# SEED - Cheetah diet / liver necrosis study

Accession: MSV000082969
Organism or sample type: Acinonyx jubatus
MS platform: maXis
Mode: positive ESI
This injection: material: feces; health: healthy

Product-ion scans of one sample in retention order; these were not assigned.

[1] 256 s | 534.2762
147.1167|10 / 337.2561|24 / 411.2220|48 / 412.2298|13 / 429.2336|77 / 430.2400|27 / 447.2410|100 / 448.2448|25 / 465.2506|69 / 466.2545|21 /
483.2638|87 / 483.3575|45 / 484.2642|15 / 484.3589|10 / 493.2448|11 / 501.3698|20 / 511.2567|31 / 519.3784|13

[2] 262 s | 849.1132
271.0614|60 / 272.0644|19 / 293.0432|5 / 309.0083|19 / 327.0186|26 / 345.0273|31 / 346.0333|9 / 363.0377|58 / 364.0419|18 / 444.0357|8 /
579.0602|100 / 580.0642|32 / 581.0574|5 / 597.0703|65 / 598.0743|25 / 599.0735|7

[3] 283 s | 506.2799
159.1158|4 / 207.1413|4 / 245.1540|4 / 337.2512|5 / 355.2634|100 / 356.2672|31 / 373.2736|14 / 413.2663|39 / 431.2776|6

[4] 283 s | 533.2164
142.9381|100 / 144.9404|6 / 413.2669|29 / 414.2751|7 / 417.2371|10 / 431.2834|5 / 435.2494|6 / 533.2136|15

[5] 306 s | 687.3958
133.0484|4 / 339.2677|12 / 357.2797|100 / 358.2788|25 / 375.2838|5

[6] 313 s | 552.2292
357.2782|8 / 395.2255|67 / 396.2262|21 / 413.2367|98 / 414.2410|32 / 431.2491|31 / 432.2477|10 / 449.2570|12 / 493.1925|98 / 494.1965|21 /
495.1921|6 / 511.2045|100 / 512.2078|36 / 513.2037|10 / 529.2136|69 / 530.2166|19 / 531.2083|6 / 547.2265|13

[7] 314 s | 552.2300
357.2821|9 / 395.2270|58 / 396.2315|20 / 411.2223|5 / 413.2355|85 / 414.2388|26 / 431.2456|29 / 432.2505|9 / 449.2621|11 / 493.1935|72 /
494.1985|21 / 511.2026|100 / 512.2065|22 / 513.2085|9 / 529.2130|89 / 530.2186|25 / 531.2200|10 / 547.2245|17

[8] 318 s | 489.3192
121.0654|3 / 411.2245|5 / 447.2415|8 / 453.2552|10 / 454.2660|4 / 465.2569|5 / 489.3199|100

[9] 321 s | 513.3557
429.2279|27 / 431.2423|4 / 447.2421|31 / 465.2529|100 / 466.2562|7 / 513.3542|38

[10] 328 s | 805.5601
413.2669|100 / 414.2720|27 / 415.2831|42 / 416.2881|9

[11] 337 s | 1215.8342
821.5234|41 / 822.5266|20 / 823.5385|100 / 824.5436|51 / 825.5455|18

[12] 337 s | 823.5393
357.2841|7 / 395.2247|4 / 413.2393|5 / 429.2440|7 / 430.2480|5 / 431.2452|13 / 435.2410|5 / 447.2397|4 / 449.2549|12 / 465.2559|6 /
467.2679|8 / 468.2732|5 / 626.3893|6 / 805.5345|15 / 806.5356|7 / 807.5256|3 / 821.5225|42 / 823.5395|100

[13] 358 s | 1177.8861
339.2688|8 / 357.2797|100 / 358.2828|34 / 359.2861|4 / 375.2898|23 / 376.2932|6 / 785.5928|19 / 786.5961|11

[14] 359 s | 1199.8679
415.2827|100 / 416.2861|25 / 417.2892|4 / 433.2934|14 / 807.5748|18 / 808.5779|10

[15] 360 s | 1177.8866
339.2689|6 / 357.2796|100 / 358.2828|27 / 375.2898|18 / 376.2933|5 / 785.5927|14 / 786.5963|7

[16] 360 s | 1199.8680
413.2672|13 / 415.2828|100 / 416.2863|26 / 417.2887|4 / 433.2935|14 / 807.5746|19 / 808.5787|10

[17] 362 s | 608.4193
221.1560|11 / 355.2675|12 / 357.2808|100 / 358.2842|21 / 373.2656|14 / 401.2523|22 / 402.2561|16 / 410.2581|35 / 410.7598|11 / 411.7626|13 /
429.2282|32 / 431.2469|29 / 447.2419|67 / 448.2430|17 / 449.2532|26 / 450.2617|10 / 465.2476|18 / 467.2693|16

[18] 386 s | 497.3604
95.0865|7 / 109.1014|11 / 135.1176|6 / 145.1006|6 / 147.1175|6 / 149.1331|8 / 175.1468|5 / 184.0742|10 / 187.1473|6 / 189.1646|8 /
191.1785|6 / 219.1785|8 / 227.1842|7 / 245.1913|8 / 421.3482|5 / 439.3573|6 / 457.3670|9 / 497.3602|100

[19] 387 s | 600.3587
559.3315|29 / 560.3376|9 / 577.3419|100 / 578.3438|24 / 579.3427|6 / 595.3536|35 / 596.3601|8

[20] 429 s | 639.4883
321.2118|22 / 322.2111|5 / 339.2206|86 / 340.2246|17 / 357.2314|100 / 358.2354|26 / 375.2437|45 / 376.2447|10 / 639.4893|30

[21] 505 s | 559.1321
223.0627|7 / 224.0640|7 / 225.0453|5 / 226.0448|3 / 227.0404|5 / 267.9980|2 / 281.0528|3 / 285.0099|4 / 286.0110|3 / 287.0045|4 /
299.0695|4 / 300.0617|4 / 301.0595|9 / 355.0708|3 / 356.0709|3 / 357.0685|12 / 358.0681|6 / 559.1300|100

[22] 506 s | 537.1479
73.0453|22 / 91.0579|8 / 223.0652|40 / 224.0674|8 / 225.0428|42 / 226.0477|11 / 267.0010|33 / 267.9969|8 / 281.0529|21 / 285.0099|58 /
286.0079|11 / 287.0065|16 / 299.0616|55 / 300.0615|8 / 355.0697|100 / 356.0690|47 / 357.0635|18 / 371.1044|19

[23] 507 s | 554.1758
207.0334|13 / 223.0636|100 / 225.0424|45 / 227.0354|10 / 267.0009|24 / 281.0511|40 / 285.0110|34 / 299.0606|56 / 300.0623|17 / 301.0592|10 /
311.2948|16 / 355.0709|80 / 356.0710|28 / 357.0667|29 / 371.1010|11 / 550.6270|25 / 551.6333|50 / 552.6349|12

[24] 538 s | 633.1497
223.0659|8 / 224.0639|6 / 225.0555|6 / 283.0485|3 / 285.0103|4 / 287.0090|5 / 299.0651|5 / 300.0613|3 / 301.0593|5 / 343.0191|2 /
355.0670|9 / 356.0710|11 / 357.0682|13 / 358.0689|6 / 361.0295|3 / 371.0978|2 / 373.0976|3 / 633.1502|100

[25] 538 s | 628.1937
149.0454|9 / 223.0629|54 / 224.0627|13 / 225.0440|22 / 267.0002|16 / 281.0532|16 / 285.0110|30 / 286.0100|8 / 299.0625|36 / 341.0182|14 /
355.0705|100 / 356.0713|38 / 357.0701|16 / 359.0288|15 / 360.0272|9 / 371.0999|22 / 372.0994|10 / 429.0896|9

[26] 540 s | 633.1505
73.0472|3 / 223.0637|6 / 224.0628|3 / 225.0606|4 / 227.0396|3 / 268.9953|3 / 283.0510|3 / 285.0105|5 / 287.0088|6 / 299.0635|4 /
300.0600|2 / 301.0571|4 / 355.0694|8 / 356.0726|6 / 357.0692|19 / 358.0681|6 / 360.0272|3 / 633.1492|100

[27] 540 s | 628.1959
73.0477|12 / 149.0442|9 / 223.0636|50 / 224.0628|14 / 225.0437|25 / 266.9980|9 / 281.0507|20 / 285.0092|37 / 286.0089|9 / 299.0617|37 /
300.0616|12 / 341.0176|14 / 355.0698|100 / 356.0710|35 / 357.0676|16 / 359.0272|22 / 371.1013|18 / 429.0924|9

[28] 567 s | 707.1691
149.0448|2 / 223.0650|6 / 224.0657|3 / 225.0580|3 / 281.0542|3 / 283.0486|2 / 299.0634|6 / 301.0634|3 / 355.0706|8 / 356.0737|7 /
357.0705|9 / 358.0672|3 / 359.0300|3 / 360.0303|3 / 361.0233|3 / 373.1001|3 / 431.0843|2 / 707.1691|100

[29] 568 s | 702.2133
223.0637|42 / 224.0648|13 / 225.0465|11 / 266.9981|12 / 281.0508|18 / 285.0110|21 / 297.0831|10 / 299.0615|36 / 300.0623|10 / 341.0187|18 /
355.0695|100 / 356.0702|35 / 357.0669|22 / 359.0289|46 / 371.0997|21 / 372.1008|10 / 429.0878|23 / 430.0854|11

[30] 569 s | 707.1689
223.0654|5 / 224.0658|4 / 225.0580|5 / 266.9966|3 / 281.0527|3 / 285.0094|3 / 299.0627|6 / 300.0642|3 / 301.0576|4 / 355.0726|8 /
356.0707|8 / 357.0681|13 / 358.0695|3 / 359.0294|4 / 361.0271|5 / 373.0998|4 / 431.0830|5 / 707.1689|100

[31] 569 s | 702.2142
149.0450|9 / 223.0648|54 / 225.0433|15 / 281.0527|14 / 285.0092|25 / 297.0839|9 / 299.0627|38 / 300.0610|11 / 341.0201|20 / 355.0693|100 /
356.0694|33 / 357.0664|22 / 359.0277|32 / 360.0291|14 / 371.1022|26 / 372.1031|13 / 429.0882|15 / 430.0929|9

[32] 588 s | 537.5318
140.0685|5 / 223.0654|9 / 225.0470|5 / 253.0454|7 / 281.2942|12 / 282.2788|100 / 283.2847|23 / 285.0034|6 / 299.3036|21 / 309.1010|8 /
318.7918|7 / 336.8048|5 / 355.0698|15 / 356.0725|6 / 365.1662|16 / 381.7987|5 / 408.7811|6 / 426.7928|5

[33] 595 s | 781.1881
223.0643|9 / 281.0507|4 / 285.0109|6 / 299.0624|10 / 300.0632|5 / 301.0574|6 / 343.0163|4 / 355.0696|16 / 356.0703|16 / 357.0685|18 /
358.0648|5 / 359.0293|7 / 360.0287|5 / 361.0246|5 / 371.0995|5 / 373.0994|7 / 430.0873|4 / 781.1866|100

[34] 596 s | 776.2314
223.0636|28 / 225.0441|13 / 266.9998|8 / 281.0513|19 / 285.0115|23 / 297.0810|11 / 299.0618|40 / 341.0207|12 / 355.0705|100 / 356.0708|28 /
357.0686|19 / 359.0285|29 / 360.0290|13 / 361.0264|9 / 371.1000|27 / 372.1016|11 / 429.0894|22 / 430.0902|9

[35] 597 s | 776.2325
149.0450|10 / 223.0624|30 / 225.0438|11 / 281.0513|22 / 285.0104|28 / 286.0085|9 / 299.0628|40 / 300.0627|9 / 341.0168|19 / 355.0699|100 /
356.0714|35 / 357.0679|19 / 359.0292|31 / 360.0287|9 / 371.1021|32 / 372.1000|8 / 429.0899|19 / 445.1197|9

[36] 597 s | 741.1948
147.0659|26 / 149.0448|44 / 167.0551|33 / 221.0845|28 / 225.0426|24 / 239.0952|34 / 281.0515|54 / 282.0522|15 / 299.0629|100 / 300.0616|31 /
301.0623|18 / 341.0169|27 / 344.9755|15 / 355.0693|22 / 359.0292|55 / 360.0276|21 / 415.0356|36 / 429.0894|19

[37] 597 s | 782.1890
149.0429|3 / 223.0612|6 / 283.0467|3 / 284.0501|3 / 285.0106|3 / 299.0607|6 / 301.0597|5 / 355.0703|10 / 356.0717|5 / 357.0703|10 /
358.0682|6 / 359.0653|3 / 360.0240|3 / 361.0255|3 / 372.1047|4 / 373.0952|3 / 429.0909|3 / 782.1882|100

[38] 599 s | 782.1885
223.0653|13 / 281.0488|6 / 286.0033|5 / 301.0655|6 / 355.0666|10 / 356.0709|16 / 357.0640|6 / 358.0659|6 / 359.0316|6 / 372.0964|5 /
432.0826|6 / 782.1885|100

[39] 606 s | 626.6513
223.0633|4 / 285.0084|6 / 297.2849|4 / 299.0632|5 / 355.0649|16 / 394.9772|4 / 476.9948|6 / 477.9885|8 / 478.9953|7 / 479.9810|6 /
541.0137|11 / 559.0306|6 / 623.0314|100 / 624.0319|78 / 625.0415|5

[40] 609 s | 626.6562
190.9026|9 / 223.0628|4 / 311.9485|5 / 355.0773|9 / 416.9719|4 / 429.0889|4 / 475.9983|4 / 476.9930|4 / 478.0042|7 / 478.9983|5 /
539.9964|5 / 541.0049|20 / 542.0064|6 / 559.0231|7 / 623.0306|100 / 624.0312|75 / 625.0376|4

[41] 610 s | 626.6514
190.9003|6 / 223.0702|4 / 351.9676|4 / 355.0647|5 / 413.9720|4 / 477.9895|5 / 478.9950|5 / 540.0040|5 / 541.0050|14 / 542.0067|11 /
559.0113|5 / 622.0275|7 / 623.0317|100 / 623.3771|4 / 624.0320|77 / 625.0347|17

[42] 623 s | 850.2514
223.0635|21 / 225.0445|9 / 281.0509|14 / 285.0109|14 / 299.0619|31 / 300.0638|10 / 341.0175|20 / 355.0697|100 / 356.0714|38 / 357.0684|19 /
359.0280|32 / 360.0298|11 / 371.1014|32 / 372.1027|13 / 373.0912|9 / 429.0904|27 / 430.0896|11 / 445.1202|11

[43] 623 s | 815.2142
147.0660|9 / 149.0446|20 / 167.0561|15 / 221.0847|20 / 225.0436|12 / 239.0952|33 / 266.9981|9 / 281.0518|25 / 285.0087|22 / 299.0620|47 /
300.0638|14 / 301.0611|8 / 341.0198|11 / 355.0704|100 / 356.0700|38 / 357.0675|20 / 359.0284|21 / 415.0365|19

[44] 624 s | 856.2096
223.0639|21 / 282.0527|11 / 285.0120|16 / 299.0586|12 / 355.0697|31 / 356.0718|36 / 357.0682|40 / 358.0691|14 / 359.0290|12 / 359.0706|11 /
360.0269|9 / 361.0220|14 / 371.1028|9 / 373.0991|17 / 430.0940|10 / 431.0892|12 / 432.0916|9 / 856.2083|100

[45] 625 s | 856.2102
190.9031|29 / 223.0638|19 / 224.0626|15 / 239.0993|18 / 299.0618|34 / 300.0652|16 / 301.0546|22 / 355.0690|57 / 356.0715|53 / 357.0705|84 /
358.0684|33 / 359.0308|20 / 360.0303|21 / 361.0251|35 / 373.0946|21 / 430.0950|17 / 431.0817|18 / 856.2081|100

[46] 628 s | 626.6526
190.9012|10 / 355.0724|6 / 477.9928|4 / 478.9896|6 / 540.0023|7 / 541.0117|17 / 542.0125|9 / 559.0257|5 / 622.0324|6 / 623.0338|100 /
624.0354|66 / 625.0350|10

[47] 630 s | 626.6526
190.9008|5 / 355.0714|5 / 457.1954|6 / 540.0037|4 / 541.0081|11 / 542.0086|5 / 559.0208|4 / 622.9609|5 / 623.0316|100 / 624.0356|61 /
625.0327|10

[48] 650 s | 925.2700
223.0648|16 / 281.0509|15 / 285.0109|10 / 299.0618|28 / 341.0171|14 / 355.0702|100 / 356.0708|43 / 357.0692|20 / 359.0274|31 / 360.0300|12 /
371.1010|55 / 372.1025|17 / 373.0996|13 / 429.0894|36 / 430.0912|16 / 431.0885|12 / 445.1218|12 / 446.1183|10

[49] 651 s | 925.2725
223.0625|22 / 281.0526|12 / 285.0114|14 / 297.0815|10 / 299.0610|23 / 341.0174|14 / 355.0705|100 / 356.0724|31 / 357.0679|23 / 359.0293|30 /
371.1007|48 / 372.1022|19 / 373.1004|10 / 429.0880|39 / 430.0919|15 / 431.0846|10 / 445.1205|15 / 446.1172|9

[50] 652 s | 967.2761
149.0440|10 / 221.0850|11 / 223.0651|23 / 239.0977|9 / 281.0507|14 / 299.0627|25 / 341.0175|16 / 355.0709|100 / 356.0709|45 / 357.0686|20 /
359.0289|28 / 360.0324|11 / 371.0995|30 / 415.0392|11 / 429.0885|61 / 430.0929|18 / 431.0843|15 / 445.1209|13

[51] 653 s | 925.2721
223.0616|16 / 281.0481|15 / 285.0108|19 / 297.0836|13 / 299.0610|29 / 341.0197|17 / 355.0706|100 / 356.0710|30 / 357.0658|28 / 359.0322|23 /
360.0269|13 / 361.0259|10 / 371.1031|51 / 372.1017|13 / 429.0888|27 / 430.0887|16 / 445.1183|11 / 922.0173|18

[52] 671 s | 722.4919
439.2072|7 / 495.2679|31 / 496.2669|10 / 497.2755|4 / 551.3281|34 / 552.3258|14 / 607.3892|41 / 608.3953|15 / 663.4565|29 / 664.4501|12 /
665.4791|4 / 685.4355|100 / 686.4387|35

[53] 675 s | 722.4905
439.2070|5 / 495.2672|28 / 496.2679|7 / 551.3290|30 / 552.3364|11 / 607.3915|26 / 608.3918|10 / 663.4569|17 / 664.4578|8 / 685.4359|100 /
686.4405|28

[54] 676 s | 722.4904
439.2068|7 / 440.2160|4 / 495.2676|19 / 496.2802|5 / 551.3259|23 / 552.3281|8 / 607.3860|17 / 608.3929|8 / 663.4554|15 / 664.4657|7 /
685.4359|100 / 686.4409|29

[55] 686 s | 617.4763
225.0440|5 / 289.9406|7 / 290.9269|6 / 331.9522|5 / 393.9745|9 / 413.9757|7 / 415.9704|5 / 455.9955|9 / 475.9943|11 / 477.9927|15 /
540.0035|32 / 558.0234|9 / 559.5182|100 / 560.5178|42 / 561.5236|6 / 615.5770|6

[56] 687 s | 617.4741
331.9497|4 / 393.9702|7 / 413.9735|9 / 415.9720|5 / 455.9863|4 / 477.9895|13 / 540.0032|32 / 558.0167|13 / 559.5164|100 / 560.5209|42 /
615.5843|7

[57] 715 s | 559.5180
158.9642|3 / 559.5177|100
